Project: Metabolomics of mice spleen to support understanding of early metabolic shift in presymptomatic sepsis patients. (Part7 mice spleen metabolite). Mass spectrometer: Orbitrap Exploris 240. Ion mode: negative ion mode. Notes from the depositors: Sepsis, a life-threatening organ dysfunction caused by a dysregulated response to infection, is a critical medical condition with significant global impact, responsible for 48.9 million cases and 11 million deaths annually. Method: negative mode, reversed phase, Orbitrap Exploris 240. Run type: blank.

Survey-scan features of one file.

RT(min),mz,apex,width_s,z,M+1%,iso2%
9.76,146.884,3.0e4,7,-,-,-
9.77,344.864,4.0e4,11,-,-,-
9.77,174.926,3.9e4,18,-,-,-
9.77,550.799,2.7e4,7,-,-,-
9.78,102.933,8.1e4,5,-,-,-
9.78,166.994,2.9e4,7,-,-,-
9.78,388.890,2.5e4,18,-,-,-
9.79,343.893,4.5e4,8,-,-,-
9.79,756.740,3.8e4,8,-,-,-
9.79,678.796,3.6e4,6,-,-,-
9.79,217.859,2.7e4,18,-,-,-
9.79,137.896,2.5e4,16,-,-,-
9.79,339.858,2.4e4,3,-,-,-
9.81,246.908,2.9e4,12,-,-,-
9.82,178.904,3.8e4,15,-,-,-
9.82,557.871,3.0e4,13,-,-,-
9.83,610.810,5.6e4,19,-,-,-
9.83,690.750,3.7e4,15,-,-,-
9.83,744.784,3.5e4,9,-,-,-
9.83,611.717,3.3e4,11,-,-,-
9.83,131.944,3.3e4,27,-,-,-
9.83,324.908,3.1e4,17,-,-,-
9.83,187.098,2.9e4,12,-,-,-
9.84,414.851,3.4e4,11,-,-,-
9.84,186.934,3.3e4,20,-,-,-
9.84,126.905,2.6e4,7,-,-,-
9.84,495.792,2.5e4,9,-,-,-
9.84,130.939,2.4e4,10,-,-,-
9.84,494.815,2.4e4,8,-,-,-
9.85,223.901,9.3e4,9,-,-,-
9.85,83.931,5.3e4,20,-,-,-
9.85,380.922,5.0e4,28,-,-,-
9.85,260.917,4.8e4,88,-,-,-
9.85,673.742,4.4e4,20,-,-,-
9.85,251.938,4.3e4,42,-,-,-
9.85,165.894,4.1e4,26,-,-,-
9.85,189.940,3.5e4,13,-,-,-
9.85,221.842,3.0e4,9,-,-,-
9.85,451.808,2.9e4,5,-,-,-
9.85,527.808,2.7e4,7,-,-,-
9.85,225.905,2.4e4,4,-,-,-
9.85,520.911,2.3e4,7,-,-,-
9.86,172.894,5.5e4,118,-,-,-
9.86,556.720,3.9e4,18,-,-,-
9.87,728.810,3.0e4,7,-,-,-
9.87,392.893,2.9e4,4,-,-,-
9.88,119.033,3.0e4,8,-,-,-
9.88,180.919,2.7e4,5,-,-,-
9.89,216.870,3.4e4,51,-,-,-
9.89,231.939,2.7e4,9,-,-,-
9.89,145.925,2.4e4,8,-,-,-
9.90,257.920,4.1e4,23,-,-,-
9.90,530.792,3.7e4,5,-,-,-
9.90,328.891,3.3e4,24,-,-,-
9.90,248.922,3.0e4,11,-,-,-
9.90,591.762,3.0e4,19,-,-,-
9.90,678.797,2.7e4,9,-,-,-
9.90,256.921,2.6e4,13,-,-,-
9.90,488.808,2.5e4,13,-,-,-
9.92,666.842,3.2e4,8,-,-,-
9.92,594.838,3.2e4,38,-,-,-
9.92,710.723,3.2e4,4,-,-,-
9.92,597.790,3.0e4,4,-,-,-
9.92,606.788,2.7e4,7,-,-,-
9.92,220.945,2.3e4,8,-,-,-
9.93,231.871,4.1e4,33,-,-,-
9.93,174.952,3.6e4,9,-,-,-
9.93,507.876,3.6e4,49,-,-,-
9.93,146.884,3.6e4,4,-,-,-
9.93,135.899,3.3e4,9,-,-,-
9.93,290.890,2.8e4,12,-,-,-
9.93,520.910,2.6e4,4,-,-,-
9.94,271.874,3.5e4,20,-,-,-
9.94,191.946,3.0e4,18,-,-,-
9.94,203.074,2.5e4,6,-,-,-
9.95,365.884,4.4e4,11,-,-,-
9.95,176.949,3.3e4,7,-,-,-
9.95,276.896,3.2e4,10,-,-,-
9.95,127.867,2.2e4,5,-,-,-
9.96,672.780,4.1e4,32,-,-,-
9.96,141.868,2.8e4,10,-,-,-
9.97,306.908,2.7e4,8,-,-,-
9.97,236.920,2.6e4,4,-,-,-
9.97,285.853,2.6e4,9,-,-,-
9.97,191.937,2.5e4,6,-,-,-
9.98,256.868,4.2e4,53,-,-,-
9.98,522.776,3.2e4,16,-,-,-
9.98,266.897,3.1e4,5,-,-,-
9.98,538.802,3.0e4,8,-,-,-
9.99,541.824,3.7e4,10,-,-,-
9.99,403.850,2.4e4,7,-,-,-
10.00,102.934,7.3e4,7,-,-,-
10.00,147.942,4.4e4,34,-,-,-
10.00,582.881,3.9e4,28,-,-,-
10.00,288.936,3.8e4,30,-,-,-
10.00,343.893,3.6e4,17,-,-,-
10.00,451.808,3.3e4,10,-,-,-
10.00,344.864,3.3e4,4,-,-,-
10.00,189.940,3.2e4,26,-,-,-
10.00,152.978,3.2e4,7,-,-,-
10.00,204.974,2.7e4,9,-,-,-
10.00,616.768,2.6e4,4,-,-,-
10.02,260.902,3.0e4,24,-,-,-
10.02,466.796,2.8e4,19,-,-,-
10.03,754.740,5.8e4,36,-,-,-
10.03,199.887,3.5e4,9,-,-,-
10.03,178.904,3.3e4,4,-,-,-
10.03,166.994,3.1e4,7,-,-,-
10.03,89.941,3.0e4,14,-,-,-
10.03,177.962,2.9e4,5,-,-,-
10.04,219.951,8.0e4,3,-,-,-
10.04,475.175,6.0e4,5,-,-,-
10.04,278.890,5.1e4,74,-,-,-
10.04,553.118,5.0e4,5,-,-,-
10.04,424.178,4.6e4,4,-,-,-
10.04,342.854,3.6e4,42,-,-,-
10.04,302.874,3.5e4,5,-,-,-
10.04,214.880,3.5e4,7,-,-,-
10.04,538.826,3.2e4,3,-,-,-
10.04,159.893,3.0e4,3,-,-,-
10.04,246.908,3.0e4,13,-,-,-
10.04,305.870,3.0e4,6,-,-,-
10.04,355.850,3.0e4,7,-,-,-
10.04,464.880,2.8e4,7,-,-,-
10.04,481.793,2.7e4,5,-,-,-
10.04,539.826,2.5e4,3,-,-,-
10.04,100.953,2.4e4,7,-,-,-
10.05,380.070,6.5e4,3,-,-,-
10.05,622.761,6.3e4,22,-,-,-
10.05,210.867,5.7e4,74,-,-,-
10.05,485.131,4.8e4,7,-,-,-
10.05,299.096,4.0e4,4,-,-,-
10.05,187.098,3.8e4,12,-,-,-
10.05,228.897,3.6e4,13,-,-,-
10.05,233.890,3.6e4,36,-,-,-
10.06,390.098,8.4e4,3,-,-,-
10.06,341.076,7.5e4,5,-,-,-
10.06,370.041,5.0e4,3,-,-,-
10.06,598.854,4.5e4,76,-,-,-
10.06,159.887,3.0e4,7,-,-,-
10.06,520.911,2.9e4,5,-,-,-
10.06,621.106,2.7e4,3,-,-,-
10.06,667.704,2.4e4,7,-,-,-
10.07,617.767,4.1e4,8,-,-,-
10.07,517.780,3.7e4,19,-,-,-
10.07,579.812,3.6e4,14,-,-,-
10.07,437.814,2.6e4,9,-,-,-
10.08,519.778,4.6e4,82,-,-,-
10.08,518.831,3.8e4,20,-,-,-
10.08,318.798,3.6e4,42,-,-,-
10.08,309.174,2.7e4,6,-,-,-
10.09,200.859,5.7e4,4,-,-,-
10.09,127.942,4.4e4,41,-,-,-
10.09,284.878,4.4e4,7,-,-,-
10.09,171.947,3.7e4,9,-,-,-
10.10,212.911,8.5e4,5,-,-,-
10.10,174.926,5.0e4,7,-,-,-
10.10,342.824,3.6e4,3,-,-,-
10.10,165.894,3.4e4,10,-,-,-
10.10,464.164,3.4e4,18,-,-,-
10.10,131.944,3.3e4,18,-,-,-
10.10,217.872,3.1e4,39,-,-,-
10.10,239.067,2.9e4,6,-,-,-
10.11,289.895,3.8e4,7,-,-,-
10.11,266.897,3.7e4,5,-,-,-
10.11,209.929,2.6e4,5,-,-,-
10.13,209.919,5.0e4,18,-,-,-
10.13,125.870,2.8e4,29,-,-,-
10.13,324.908,2.6e4,7,-,-,-
10.14,203.074,3.6e4,7,-,-,-
10.14,407.879,3.3e4,5,-,-,-
10.14,679.705,3.2e4,11,-,-,-
10.15,293.179,3.7e4,23,-,-,-
10.15,372.900,3.2e4,10,-,-,-
10.15,162.934,3.1e4,5,-,-,-
10.15,221.843,2.8e4,7,-,-,-
10.16,102.934,9.6e4,13,-,-,-
10.16,186.934,3.1e4,11,-,-,-
10.16,186.853,3.1e4,12,-,-,-
10.17,138.899,3.2e4,11,-,-,-
10.17,678.797,3.0e4,13,-,-,-
10.17,525.772,3.0e4,5,-,-,-
10.17,225.905,2.8e4,7,-,-,-
10.18,250.884,4.9e4,112,-,-,-
10.18,384.874,3.5e4,13,-,-,-
10.18,257.920,3.4e4,9,-,-,-
10.18,744.784,3.1e4,16,-,-,-
10.18,405.849,2.8e4,5,-,-,-
10.18,483.792,2.5e4,9,-,-,-
10.19,426.829,4.8e4,57,-,-,-
10.19,403.850,3.1e4,11,-,-,-
10.19,181.907,3.0e4,36,-,-,-
10.20,480.811,4.5e4,107,-,-,-
10.20,173.876,3.6e4,21,-,-,-
10.20,624.707,3.4e4,17,-,-,-
10.20,344.864,3.3e4,12,-,-,-
10.20,690.749,3.2e4,7,-,-,-
10.20,204.897,3.0e4,8,-,-,-
10.20,127.867,2.7e4,12,-,-,-
10.20,321.872,2.6e4,6,-,-,-
